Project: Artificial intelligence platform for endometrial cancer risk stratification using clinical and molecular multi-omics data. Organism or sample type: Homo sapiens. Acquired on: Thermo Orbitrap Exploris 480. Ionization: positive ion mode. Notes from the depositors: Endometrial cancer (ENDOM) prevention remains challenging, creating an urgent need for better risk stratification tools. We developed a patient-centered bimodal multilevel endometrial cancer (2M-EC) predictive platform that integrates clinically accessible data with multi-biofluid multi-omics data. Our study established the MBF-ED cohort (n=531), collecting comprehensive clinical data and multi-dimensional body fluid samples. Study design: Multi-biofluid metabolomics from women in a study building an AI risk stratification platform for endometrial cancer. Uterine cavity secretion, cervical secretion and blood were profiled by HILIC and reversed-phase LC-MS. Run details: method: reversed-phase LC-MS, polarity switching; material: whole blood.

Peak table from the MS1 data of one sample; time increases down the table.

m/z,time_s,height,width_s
936.682,517,3.0e6,3
101.120,517,1.9e6,24
530.324,517,1.7e6,3
476.275,517,1.3e6,3
135.084,517,3.8e6,9
477.358,517,2.6e6,4
151.096,517,1.5e6,3
598.386,517,1.5e6,4
512.416,517,8.8e5,21
892.657,518,4.1e6,4
413.305,518,2.2e6,3
103.134,518,7.0e5,21
399.308,518,5.2e5,7
570.457,519,2.3e6,7
455.346,519,2.3e6,4
446.831,519,1.3e6,3
590.381,519,1.3e6,3
818.605,519,2.8e6,13
463.342,519,1.4e6,8
677.449,519,1.4e6,3
324.290,519,1.2e6,3
808.584,520,6.6e6,23
502.290,520,4.6e6,3
447.347,520,4.1e6,8
1069.718,520,3.6e6,3
1031.703,520,3.6e6,4
462.298,520,2.6e6,3
429.336,520,2.2e6,8
102.123,520,1.5e6,8
433.331,520,1.3e6,5
530.360,520,9.4e5,3
319.299,520,8.1e5,3
331.263,520,8.0e5,7
411.326,520,7.2e5,13
853.584,520,6.0e5,4
134.144,520,4.7e5,19
570.353,521,4.1e6,4
352.321,521,2.7e6,4
336.326,521,2.6e6,4
445.331,521,2.0e6,6
1057.719,521,1.5e6,3
308.295,521,1.3e6,3
834.600,521,8.5e5,13
105.110,521,7.6e5,22
842.637,521,7.1e5,19
297.241,521,5.8e5,3
494.324,521,5.6e5,5
547.359,521,5.5e5,5
521.420,521,4.5e6,3
465.358,521,2.8e6,11
521.343,521,2.4e6,21
526.431,521,2.2e6,11
487.339,521,1.2e6,7
335.294,521,1.1e6,3
377.341,521,8.6e5,9
461.325,521,6.3e5,4
509.335,522,4.4e6,4
80.050,522,1.6e6,22
421.331,522,8.4e5,19
443.334,522,6.7e5,12
403.321,522,6.7e5,4
701.559,522,6.6e5,6
143.162,522,5.3e5,12
959.682,523,6.4e6,3
1001.693,523,4.9e6,3
989.693,523,2.9e6,5
114.128,523,1.7e6,18
249.185,523,1.3e6,14
688.521,523,1.0e6,13
518.300,523,1.0e6,3
77.079,523,5.9e5,5
783.572,523,6.2e6,23
807.571,523,1.5e6,14
443.253,523,1.1e6,3
498.320,523,1.1e6,5
401.342,523,8.5e5,7
87.288,523,8.4e5,19
118.118,523,7.9e5,17
118.128,523,7.8e5,17
205.159,523,6.9e5,6
465.376,523,5.3e5,3
961.696,524,4.1e6,3
87.177,524,1.6e6,20
765.534,524,1.4e6,3
487.360,524,7.3e5,9
579.400,524,7.1e5,5
977.692,525,5.6e6,4
280.264,525,3.8e6,3
263.237,525,2.0e6,3
990.695,525,1.3e6,5
245.226,525,8.4e5,3
156.138,525,8.4e5,11
520.317,525,7.0e5,5
963.713,525,5.8e6,3
1005.687,525,5.0e6,3
445.269,525,1.5e6,4
548.312,525,1.0e6,7
114.091,525,4.8e5,9
1019.701,526,4.8e6,3
492.345,526,1.5e6,5
473.264,526,1.0e6,5
268.999,526,8.2e5,9
119.120,526,7.3e5,11
421.351,526,5.8e5,5
90.091,527,6.5e6,19
73.084,527,6.9e5,17
449.363,527,5.1e6,7
431.352,527,4.0e6,8
413.341,527,1.5e6,17
574.387,527,1.4e6,7
600.468,527,8.4e5,19
627.292,527,7.0e5,3
215.175,527,6.4e5,13
86.953,527,5.7e5,19
451.341,527,5.6e5,5
115.123,527,5.5e5,10
81.395,527,4.8e5,14
403.357,528,4.8e6,4
1003.707,528,2.6e6,8
677.481,528,2.1e6,3
489.356,528,1.9e6,7
1017.728,528,1.6e6,3
655.499,528,1.4e6,3
989.731,528,1.2e6,3
415.321,528,1.1e6,11
205.159,528,7.5e5,7
385.274,528,6.3e5,5
332.316,528,4.7e5,5
1015.744,529,2.7e6,3
541.387,529,1.1e6,3
1029.725,529,1.1e6,3
471.284,529,1.1e6,3
796.525,529,9.1e5,12
483.383,529,8.1e5,5
74.725,529,6.5e5,3
405.300,529,5.5e5,10
277.216,529,2.2e6,7
223.169,529,2.1e6,9
377.326,529,8.7e5,5
132.145,529,8.2e5,10
266.285,529,7.3e5,3
496.315,529,5.8e5,7
161.133,529,4.7e5,5
454.389,530,5.7e6,4
93.037,530,2.3e6,96
706.538,530,1.5e6,16
433.368,530,1.1e6,7
415.357,530,1.1e6,10
221.154,530,1.0e6,7
611.472,530,1.0e6,3
515.371,530,9.4e5,8
264.273,530,6.9e5,21
522.423,530,6.8e5,4
391.321,530,5.6e5,6
776.662,530,5.3e5,7
786.592,531,6.1e6,20
806.567,531,3.0e6,16
440.314,531,2.5e6,3
633.454,531,1.7e6,3
468.309,531,1.3e6,5
650.438,531,1.1e6,3
754.536,531,7.5e5,5
132.131,531,7.5e5,5
346.009,531,7.3e5,14
812.609,531,6.6e5,13
393.300,531,6.2e5,7
297.243,531,5.7e5,8
461.325,531,4.7e5,3
84.081,531,3.4e6,66
475.378,531,3.0e6,13
533.382,531,1.4e6,5
374.363,531,1.2e6,5
83.086,531,1.0e6,17
304.285,531,9.4e5,21
471.347,531,8.3e5,15
117.110,532,4.4e6,92
279.232,532,4.1e6,10
467.373,532,3.5e6,9
491.373,532,2.6e6,13
816.621,532,2.3e6,12
493.389,532,2.2e6,11
263.237,532,1.9e6,5
751.548,532,1.5e6,11
281.248,532,1.5e6,4
299.258,532,1.3e6,6
81.070,532,1.2e6,21
387.326,532,1.1e6,17
245.227,532,9.0e5,3
95.086,532,8.9e5,11
419.315,532,7.6e5,9
421.368,532,7.6e5,5
261.222,532,5.8e5,5
133.145,532,5.0e5,19
84.286,533,5.6e6,13
361.274,533,4.9e6,4
621.303,533,3.8e6,4
494.360,533,2.9e6,4
84.398,533,2.6e6,13
567.446,533,2.4e6,3
589.426,533,2.1e6,3
643.285,533,2.1e6,3
200.165,533,1.9e6,5
457.367,533,1.5e6,12
562.298,533,1.4e6,4
417.336,533,1.2e6,8
391.357,533,1.1e6,7
288.290,533,1.1e6,21
556.442,533,1.1e6,19
143.154,533,8.3e5,23
573.451,533,8.2e5,14
583.255,533,7.2e5,10
287.237,533,6.7e5,5
605.402,533,6.3e5,3
91.054,533,6.2e5,17
439.358,533,6.2e5,5
559.398,533,5.4e5,5
434.370,533,4.9e5,4
389.342,533,3.2e6,6
862.647,533,1.8e6,3
600.402,533,1.0e6,3
427.358,533,7.0e5,6
792.551,533,5.7e5,6
407.352,534,2.0e6,3
466.329,534,1.6e6,4
474.366,534,1.2e6,9
1045.717,534,1.2e6,3
165.091,534,5.5e5,4
125.000,535,1.3e6,4
116.416,535,1.2e6,3
1031.740,535,8.4e5,3
523.420,535,3.0e6,3
545.402,535,2.2e6,4
496.376,535,1.7e6,10
133.135,535,6.3e5,16
299.139,536,3.7e6,4
512.352,536,2.6e6,4
817.626,536,1.4e6,11
427.321,536,5.2e5,9
550.387,537,5.1e6,3
519.404,537,4.5e6,4
585.271,537,1.6e6,3
300.290,537,1.6e6,3
537.414,537,1.5e6,4
617.180,537,1.3e6,9
476.381,537,1.1e6,11
435.347,537,1.0e6,3
383.315,537,1.0e6,8
572.488,537,7.5e5,9
551.328,537,7.3e5,3
118.086,537,7.2e5,21
84.509,537,7.1e5,15
385.308,537,7.1e5,3
98.984,537,6.8e5,7
495.404,537,6.0e5,3
363.311,537,4.9e5,9
291.232,537,4.9e5,6
135.084,537,4.8e6,46
764.575,537,4.1e6,4
750.544,537,3.4e6,11
503.410,537,3.1e6,3
473.363,537,2.9e6,10
337.274,537,2.9e6,2
774.594,537,2.3e6,3
517.389,537,2.2e6,9
499.378,537,2.0e6,3
477.394,537,1.8e6,3
483.251,537,1.5e6,2
251.201,537,1.2e6,3
269.227,537,1.1e6,3
492.376,537,9.1e5,16
375.290,537,8.6e5,3
73.718,537,7.0e5,3
405.373,537,5.2e5,7
479.394,538,3.6e6,3
501.375,538,3.1e6,3
118.128,538,8.6e5,5
875.684,539,2.8e6,5
582.424,539,5.4e6,6
1019.702,539,4.0e6,7
730.567,539,1.8e6,4
74.059,539,9.6e5,5
258.111,539,8.3e5,10
562.327,540,6.5e6,5
116.639,540,2.7e6,3
1069.715,540,1.9e6,4
131.094,540,1.9e6,5
525.416,540,1.8e6,5
669.518,540,1.5e6,3
889.700,540,1.5e6,3
368.425,540,8.8e5,14
435.368,541,4.6e6,3
487.279,541,2.3e6,9
457.350,541,2.0e6,3
627.471,541,1.9e6,5
876.688,541,1.8e6,6
131.091,541,9.9e5,7
1139.540,541,9.6e5,13
686.541,542,2.2e6,4
256.264,543,3.2e6,4
408.368,543,5.0e6,3
585.270,543,4.6e6,3
642.516,543,3.4e6,4
413.324,543,2.9e6,3
133.145,543,5.6e5,15
86.730,543,5.0e5,7
764.536,544,4.5e6,3
73.076,544,2.4e6,76
816.622,544,2.0e6,4
449.362,545,3.1e6,9
459.250,545,2.1e6,4
778.552,545,2.1e6,9
464.314,545,2.0e6,3
504.306,545,1.8e6,3
752.564,545,1.4e6,9
441.240,545,1.2e6,4
132.144,545,9.4e5,3
417.373,545,7.8e5,3
685.435,545,3.9e6,9
73.718,545,2.6e6,9
80.168,545,1.3e6,5
439.204,545,8.7e5,9
427.358,545,7.5e5,8
287.237,545,6.8e5,4
443.352,545,5.2e5,3
495.266,546,2.9e6,7
598.489,546,2.8e6,4
282.279,546,2.7e6,3
552.332,546,1.8e6,8
473.363,546,1.7e6,9
361.274,546,1.2e6,8
586.423,546,5.9e5,4
347.316,547,4.1e6,3
605.309,547,1.4e6,4
576.402,547,1.3e6,4
363.290,547,1.2e6,4
83.086,547,1.2e6,15
508.340,547,1.0e6,3
583.508,547,1.0e6,7
100.076,547,8.3e5,7
680.480,547,7.4e5,5
437.342,547,5.1e5,4
211.169,547,6.3e6,4
369.298,547,2.0e6,3
209.154,547,1.3e6,4
413.341,547,1.1e6,8
132.144,547,8.3e5,12
191.143,547,8.2e5,7
291.232,547,7.5e5,7
123.117,547,6.0e5,9
513.355,547,6.0e5,6
85.065,547,5.3e5,10
175.148,548,6.4e6,4
751.562,548,5.6e6,9
551.328,548,3.9e6,8
95.086,548,3.8e6,4
229.180,548,3.5e6,3
226.180,548,3.3e6,3
270.243,548,2.5e6,3
109.101,548,2.4e6,4
271.227,548,2.2e6,3
554.462,548,1.5e6,5
80.168,548,1.5e6,3
701.409,548,1.4e6,5
250.178,548,1.3e6,3
73.829,548,1.2e6,6
173.133,548,1.1e6,9
84.953,548,8.2e5,9
183.174,548,7.1e5,6
119.086,548,6.2e5,7
600.468,548,5.4e5,7
121.101,548,5.0e5,7
299.139,549,6.2e6,4
585.270,549,4.1e6,3
517.388,549,2.3e6,5
765.540,549,2.2e6,5
304.300,549,1.9e6,48
686.439,549,1.9e6,10
610.184,549,1.9e6,9
518.322,549,1.7e6,4
584.261,549,1.5e6,2
544.339,549,1.5e6,4
103.087,549,1.1e6,12
499.378,549,1.1e6,5
450.366,549,1.0e6,8
429.336,549,9.5e5,10
483.384,549,9.3e5,8
133.101,549,9.0e5,9
80.279,549,7.9e5,8
210.185,549,7.4e5,5
524.438,549,7.4e5,11
445.331,549,6.5e5,6
98.984,549,6.3e5,7
403.320,549,6.2e5,5
179.143,549,6.1e5,3
289.285,549,6.0e5,4
441.356,549,6.0e5,3
97.065,549,5.4e5,6
149.132,549,4.7e5,6
808.584,549,6.7e6,4
84.286,549,6.3e6,5
